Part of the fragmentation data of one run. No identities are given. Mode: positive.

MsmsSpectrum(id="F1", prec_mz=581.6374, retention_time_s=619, mz_values=np.array([183.0168, 184.9801, 199.0103, 213.0418, 215.0690, 227.1060, 243.0445, 256.9460, 271.1522, 287.0231, 287.2324, 303.1278, 315.0796, 331.1424, 335.0843, 347.1410, 349.1278, 375.1285, 469.2016, 470.2111, 509.2157, 510.2750]), intensity_values=np.array([6.3, 8.0, 13.1, 5.8, 7.6, 10.1, 18.4, 8.1, 15.2, 12.0, 8.6, 8.4, 5.0, 58.7, 5.8, 25.1, 6.5, 19.2, 100.0, 7.5, 21.7, 9.1]))

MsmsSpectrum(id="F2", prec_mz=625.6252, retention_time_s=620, mz_values=np.array([199.0661, 212.9494, 215.0633, 243.0477, 271.0933, 273.1310, 287.1334, 303.0981, 315.1402, 331.1069, 375.1942, 391.1418, 402.9907, 407.1473, 419.1577, 420.1142, 513.2084, 514.1779, 553.1826, 554.4127, 555.2717, 609.1168]), intensity_values=np.array([21.7, 13.5, 7.8, 26.0, 20.3, 11.7, 54.4, 24.8, 18.3, 52.8, 91.7, 26.1, 8.7, 11.8, 39.6, 9.0, 100.0, 8.0, 45.6, 14.7, 7.6, 12.9]))

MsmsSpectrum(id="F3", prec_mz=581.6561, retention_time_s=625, mz_values=np.array([199.0557, 213.1149, 215.0499, 227.0769, 243.0889, 257.1377, 271.1248, 273.0508, 287.0946, 303.0609, 315.1270, 331.1575, 347.1635, 348.1256, 375.1690, 405.2343, 469.1909, 470.1874, 509.2248, 510.2736, 563.2867, 564.4095]), intensity_values=np.array([28.5, 10.4, 18.5, 9.8, 44.0, 9.7, 28.6, 11.1, 32.6, 10.3, 24.5, 70.7, 29.1, 9.8, 28.1, 10.2, 100.0, 16.8, 41.6, 29.4, 10.1, 14.0]))

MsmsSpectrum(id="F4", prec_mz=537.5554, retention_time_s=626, mz_values=np.array([170.9649, 199.0378, 215.0475, 271.1134, 272.1388, 287.1154, 288.0960, 303.1342, 331.1187, 365.1353, 394.1089, 395.1354, 425.1840, 426.2287, 438.1081, 439.1525, 456.1079, 465.1929, 466.2313, 475.0478, 517.2581, 521.2284]), intensity_values=np.array([9.1, 44.0, 16.4, 31.6, 8.3, 66.9, 19.7, 24.2, 20.8, 17.3, 9.9, 8.6, 100.0, 27.6, 8.5, 9.8, 12.1, 31.3, 13.0, 12.7, 12.2, 8.6]))

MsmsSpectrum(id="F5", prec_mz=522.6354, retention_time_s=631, mz_values=np.array([184.0463, 185.0866, 267.2408, 315.1219, 357.1786, 382.0751, 477.1018, 478.0880, 479.9439, 503.2535, 504.3062, 505.2764, 506.2697, 512.5564]), intensity_values=np.array([100.0, 5.3, 3.4, 15.2, 3.7, 3.6, 3.7, 3.1, 4.8, 5.1, 82.9, 19.7, 5.6, 3.4]))

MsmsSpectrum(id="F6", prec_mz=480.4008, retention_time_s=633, mz_values=np.array([339.2861, 340.2925, 366.7685, 368.8598, 419.2141, 422.9012, 423.9164, 424.8979, 461.2356, 462.2439, 463.2272]), intensity_values=np.array([68.3, 19.8, 7.5, 4.6, 3.2, 42.5, 11.4, 9.7, 3.4, 100.0, 24.8]))

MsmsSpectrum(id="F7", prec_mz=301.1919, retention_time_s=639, mz_values=np.array([115.9588, 123.0530, 135.1255, 170.9257, 193.2091, 214.8966, 220.9083, 222.8988, 225.2094, 231.9908, 245.0379, 246.0530, 254.1156, 254.9734, 263.9282, 267.1782, 270.1971, 272.8322, 280.9867, 282.2471, 283.2348, 298.0228]), intensity_values=np.array([7.7, 9.6, 13.7, 31.7, 7.5, 7.4, 12.3, 12.2, 12.2, 14.7, 69.5, 7.7, 16.9, 13.3, 12.7, 13.9, 7.1, 8.5, 24.8, 100.0, 21.3, 11.6]))

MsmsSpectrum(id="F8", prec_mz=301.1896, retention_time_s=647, mz_values=np.array([163.9592, 171.1783, 173.0126, 199.1167, 204.0843, 206.1469, 231.0827, 242.1779, 245.0757, 252.9203, 253.8873, 254.9306, 265.3030, 268.9910, 279.7104, 281.1344, 281.9869, 282.2157, 283.1099, 284.9927, 293.2892, 299.3466]), intensity_values=np.array([16.9, 18.7, 14.3, 16.1, 17.6, 17.9, 17.5, 14.6, 100.0, 25.2, 17.1, 25.9, 14.7, 75.6, 19.0, 53.0, 39.6, 28.3, 20.0, 18.1, 16.0, 49.2]))

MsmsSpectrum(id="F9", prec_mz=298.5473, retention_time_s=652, mz_values=np.array([137.0531, 159.0487, 233.1152, 243.0533, 246.2697, 262.2085, 279.1791, 280.2711, 281.2091]), intensity_values=np.array([47.1, 4.9, 32.3, 68.4, 10.4, 38.0, 100.0, 22.5, 31.0]))

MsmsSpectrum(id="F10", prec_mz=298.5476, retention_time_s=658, mz_values=np.array([109.0445, 173.0460, 183.1458, 184.0580, 185.1156, 215.2096, 251.2918, 261.1471, 262.1124, 264.0533, 272.8663, 279.1935, 280.2201, 281.0192]), intensity_values=np.array([5.1, 3.4, 93.0, 6.1, 4.5, 4.2, 8.1, 6.8, 6.6, 4.2, 4.5, 100.0, 22.5, 7.6]))

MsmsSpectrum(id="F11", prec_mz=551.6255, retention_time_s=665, mz_values=np.array([199.0699, 215.0324, 216.0840, 270.9658, 271.1175, 287.0881, 302.1468, 327.2099, 331.1614, 407.3032, 425.1875, 426.2042, 438.2169, 452.4608, 454.0117, 465.2060, 466.3010, 479.1649, 517.4291, 527.8344, 533.2161, 546.4486]), intensity_values=np.array([11.0, 7.6, 6.9, 17.1, 13.1, 14.6, 11.6, 6.3, 19.2, 6.9, 58.9, 11.1, 7.8, 8.1, 23.9, 100.0, 8.7, 13.6, 7.7, 16.6, 7.2, 8.1]))

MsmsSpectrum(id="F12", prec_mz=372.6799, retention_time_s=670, mz_values=np.array([120.1045, 180.2080, 198.2384, 205.0621, 242.8654, 249.1466, 268.1945, 301.0861, 319.2039, 324.3374, 326.1906, 328.3650, 329.3299, 335.2566, 336.1521, 346.2017, 348.2423, 353.2604, 354.2823, 355.1331, 356.2978, 362.0842]), intensity_values=np.array([46.9, 8.3, 5.3, 6.6, 5.1, 10.8, 8.6, 5.6, 11.2, 6.6, 9.6, 97.7, 25.5, 8.2, 8.1, 7.0, 4.6, 100.0, 26.5, 10.2, 4.8, 10.3]))

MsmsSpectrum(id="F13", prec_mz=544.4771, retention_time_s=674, mz_values=np.array([175.0892, 229.2029, 251.1656, 269.1777, 365.3197, 375.2654, 377.3005, 378.3146, 393.2627, 394.1978, 411.3181, 510.2665, 512.3439, 526.3861]), intensity_values=np.array([10.2, 3.1, 6.7, 8.7, 3.2, 5.3, 100.0, 23.1, 22.3, 4.4, 18.1, 3.9, 3.2, 3.3]))

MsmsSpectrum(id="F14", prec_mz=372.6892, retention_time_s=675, mz_values=np.array([120.0914, 195.1779, 255.1679, 259.0470, 266.9593, 268.1647, 283.0925, 289.1409, 310.2465, 317.0254, 328.3089, 329.1263, 333.8031, 347.6886, 352.2106, 353.1842, 353.4174, 353.8964, 354.3516, 355.1132, 362.6597, 369.1663]), intensity_values=np.array([59.1, 16.7, 15.5, 100.0, 15.7, 16.8, 18.5, 18.2, 22.8, 15.0, 72.2, 17.3, 22.3, 28.1, 12.5, 25.8, 29.9, 33.7, 28.7, 22.4, 13.7, 18.5]))

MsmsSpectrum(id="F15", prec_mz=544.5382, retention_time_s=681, mz_values=np.array([171.0152, 175.0241, 187.0691, 211.1520, 215.1224, 233.1438, 240.1621, 269.1249, 284.2371, 291.1594, 309.1974, 329.1916, 365.2779, 377.3141, 378.3565, 393.3583, 411.2981, 463.2763, 525.3943, 526.2711, 527.2888, 528.2621]), intensity_values=np.array([6.3, 8.3, 8.1, 6.3, 8.7, 7.0, 6.8, 10.3, 6.5, 5.9, 6.5, 11.2, 11.3, 100.0, 28.0, 31.5, 34.6, 12.4, 7.2, 13.7, 8.5, 8.4]))

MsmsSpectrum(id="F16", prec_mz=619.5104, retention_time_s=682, mz_values=np.array([239.0576, 499.3584, 500.3251, 501.2437, 515.2008, 539.3228, 540.2097, 585.3434, 603.4219]), intensity_values=np.array([3.4, 100.0, 26.7, 5.7, 3.0, 9.5, 4.7, 11.1, 3.2]))

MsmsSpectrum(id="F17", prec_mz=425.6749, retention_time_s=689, mz_values=np.array([281.1142, 365.1609, 366.1826, 367.1581, 369.1335, 407.2769, 408.3426, 409.2594]), intensity_values=np.array([11.5, 100.0, 18.8, 4.5, 3.2, 15.2, 5.4, 3.9]))

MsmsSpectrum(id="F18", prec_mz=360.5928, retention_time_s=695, mz_values=np.array([268.2886, 269.3123, 340.2332, 341.3671, 342.3099]), intensity_values=np.array([100.0, 23.2, 3.1, 18.3, 3.2]))

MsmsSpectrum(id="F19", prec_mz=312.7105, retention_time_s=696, mz_values=np.array([106.0422, 154.9906, 190.8915, 195.1493, 204.9905, 205.1864, 210.8943, 230.8932, 255.0217, 261.0531, 265.8604, 267.1439, 268.0220, 271.1333, 277.1777, 284.9282, 289.0530, 291.8353, 294.9906, 296.2462, 305.0073, 306.8337]), intensity_values=np.array([19.9, 25.4, 23.4, 76.8, 67.4, 35.8, 29.7, 33.2, 68.3, 27.6, 62.0, 100.0, 20.5, 29.1, 35.1, 34.0, 26.7, 24.2, 54.2, 60.8, 87.9, 20.3]))

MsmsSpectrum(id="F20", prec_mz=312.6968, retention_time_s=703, mz_values=np.array([164.8656, 171.9988, 216.0529, 241.1106, 243.7404, 252.0137, 256.0844, 269.0843, 270.1469, 277.1777, 282.8922, 292.0721, 294.9970, 296.8053]), intensity_values=np.array([65.0, 52.4, 36.2, 85.3, 51.5, 67.6, 58.3, 44.3, 36.0, 35.7, 71.1, 97.9, 100.0, 56.8]))

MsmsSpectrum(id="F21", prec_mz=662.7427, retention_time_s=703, mz_values=np.array([218.1063, 236.1430, 336.1670, 337.1642, 354.2031, 449.2299, 450.2374, 549.2620, 550.2737, 551.2825]), intensity_values=np.array([16.4, 4.3, 90.8, 23.4, 10.0, 31.7, 8.5, 100.0, 25.9, 5.6]))

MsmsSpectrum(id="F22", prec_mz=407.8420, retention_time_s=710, mz_values=np.array([175.1120, 215.1217, 251.1805, 259.1108, 265.9949, 267.1051, 268.1294, 277.2077, 279.0621, 309.1628, 321.1556, 332.1565, 333.1327, 334.1144, 335.1019, 363.2085, 376.1189, 378.1112, 379.2032, 389.1808, 390.2582, 391.1407]), intensity_values=np.array([13.5, 10.6, 6.4, 7.0, 6.6, 66.8, 9.9, 6.7, 10.7, 20.8, 13.6, 15.1, 6.5, 60.1, 99.9, 8.8, 11.2, 35.8, 10.8, 100.0, 22.0, 21.7]))

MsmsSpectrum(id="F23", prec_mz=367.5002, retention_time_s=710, mz_values=np.array([157.0692, 159.0985, 173.1601, 187.0964, 188.0505, 227.1134, 229.1396, 240.1391, 251.1438, 253.2088, 255.2315, 267.1515, 270.0598, 271.1494, 293.1625, 305.1591, 307.1825, 311.1523, 321.1787, 322.2260, 349.1955, 350.1998]), intensity_values=np.array([26.1, 14.1, 17.0, 65.3, 13.9, 47.0, 61.3, 16.8, 19.6, 25.5, 19.8, 26.6, 15.4, 20.6, 17.3, 25.7, 35.2, 18.8, 58.7, 29.3, 100.0, 27.2]))

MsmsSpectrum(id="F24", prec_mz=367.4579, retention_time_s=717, mz_values=np.array([157.1104, 159.1309, 187.1405, 211.1364, 225.1541, 226.1994, 227.1556, 228.1273, 229.1367, 239.1478, 251.1593, 253.1947, 265.1754, 267.1973, 271.1511, 283.1562, 307.2215, 311.2011, 321.2094, 322.2507, 331.1865, 349.2191]), intensity_values=np.array([14.9, 10.2, 27.4, 9.1, 18.8, 8.1, 100.0, 26.8, 45.6, 10.2, 10.2, 18.3, 13.0, 10.2, 10.1, 8.7, 16.4, 11.4, 65.9, 20.7, 8.3, 29.5]))

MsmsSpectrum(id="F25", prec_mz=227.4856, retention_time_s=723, mz_values=np.array([100.0494, 121.1120, 121.9594, 125.1468, 136.1469, 139.0209, 157.0571, 159.1981, 165.1036, 167.0373, 171.0882, 183.0043, 185.0205, 191.0987, 191.7722, 203.2130, 205.8243, 208.0532, 209.0862, 209.1944, 211.1693, 214.0217]), intensity_values=np.array([6.7, 5.3, 13.3, 5.8, 8.2, 7.0, 84.6, 14.8, 6.4, 6.9, 14.1, 100.0, 19.7, 8.9, 7.3, 6.6, 11.4, 5.7, 19.7, 5.4, 26.8, 6.4]))

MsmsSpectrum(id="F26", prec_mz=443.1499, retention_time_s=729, mz_values=np.array([134.9969, 146.9918, 153.1150, 161.0881, 205.1225, 219.0628, 220.1537, 243.0966, 257.0998, 261.0955, 271.1739, 282.0811, 299.1403, 335.2448, 339.1118, 395.2421, 405.1936, 405.4277, 406.2170, 423.2184, 424.2184, 425.2483]), intensity_values=np.array([5.1, 4.8, 6.9, 8.8, 5.1, 12.7, 5.0, 8.3, 6.7, 9.8, 5.0, 7.2, 16.0, 9.1, 5.7, 13.6, 14.4, 4.8, 18.4, 100.0, 31.6, 12.6]))

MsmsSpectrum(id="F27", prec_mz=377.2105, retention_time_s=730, mz_values=np.array([133.1438, 157.1012, 159.0776, 183.0896, 195.0986, 211.1380, 223.1255, 225.1040, 237.1077, 249.1500, 250.1451, 251.1185, 253.1245, 277.2170, 283.2544, 291.1441, 293.1785, 297.1512, 305.1561, 307.2469, 335.2353, 359.1210]), intensity_values=np.array([33.5, 34.2, 22.5, 22.7, 88.4, 22.4, 24.4, 36.6, 18.7, 82.9, 34.5, 84.4, 32.0, 16.3, 20.3, 22.9, 100.0, 26.9, 25.2, 21.1, 15.5, 15.3]))

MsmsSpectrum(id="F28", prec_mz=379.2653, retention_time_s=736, mz_values=np.array([145.0958, 147.1185, 157.0601, 159.0830, 171.1243, 185.1181, 199.0800, 201.1418, 211.1781, 213.1506, 239.1135, 253.1589, 254.1702, 255.1712, 267.1962, 269.1931, 281.1863, 283.1870, 293.1217, 295.1917, 309.2733, 323.1802]), intensity_values=np.array([59.0, 11.8, 15.9, 20.3, 13.9, 28.3, 29.7, 19.0, 14.2, 27.3, 16.4, 76.6, 23.5, 28.9, 15.8, 18.8, 30.5, 24.2, 13.1, 77.3, 100.0, 12.3]))

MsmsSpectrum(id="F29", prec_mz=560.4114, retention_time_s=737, mz_values=np.array([239.1462, 303.1420, 348.2712, 364.2826, 365.2601, 375.3019, 381.3188, 382.3459, 383.2670, 391.2488, 392.2205, 393.2631, 399.2941, 401.2697, 402.2816, 409.2749, 410.2023, 427.2584, 428.2827, 516.2715, 542.2954, 543.2558]), intensity_values=np.array([7.0, 9.6, 7.6, 16.6, 13.4, 7.8, 21.9, 11.2, 31.6, 40.7, 16.8, 32.5, 7.2, 31.8, 6.0, 46.9, 12.9, 100.0, 18.6, 10.1, 90.4, 23.4]))

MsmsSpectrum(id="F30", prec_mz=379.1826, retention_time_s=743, mz_values=np.array([129.0962, 142.0314, 143.1297, 155.0485, 157.1082, 159.0785, 160.1159, 171.0801, 173.0950, 185.1158, 195.0224, 197.0817, 199.0543, 211.0878, 225.1202, 251.1370, 253.1633, 254.1879, 293.1046, 295.1732, 307.1660, 309.2065]), intensity_values=np.array([12.6, 12.8, 13.5, 20.1, 63.0, 83.7, 17.0, 81.8, 12.6, 19.6, 14.5, 40.7, 16.4, 14.9, 17.1, 41.9, 100.0, 14.9, 33.1, 27.0, 12.9, 37.1]))

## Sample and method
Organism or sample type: Fungi
Instrument: amaZon X
Study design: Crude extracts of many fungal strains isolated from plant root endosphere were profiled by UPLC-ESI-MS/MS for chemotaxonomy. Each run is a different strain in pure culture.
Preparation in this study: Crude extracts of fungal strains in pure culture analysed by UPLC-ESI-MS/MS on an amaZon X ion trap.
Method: UPLC-ESI-MS/MS, amaZon X
Material: crude extract of pure fungal culture
Setting: root endosphere isolate
Title: Metabolomics-based chemotaxonomy of root endophytic fungi - UPLC-ESI-MS/MS dataset
Repository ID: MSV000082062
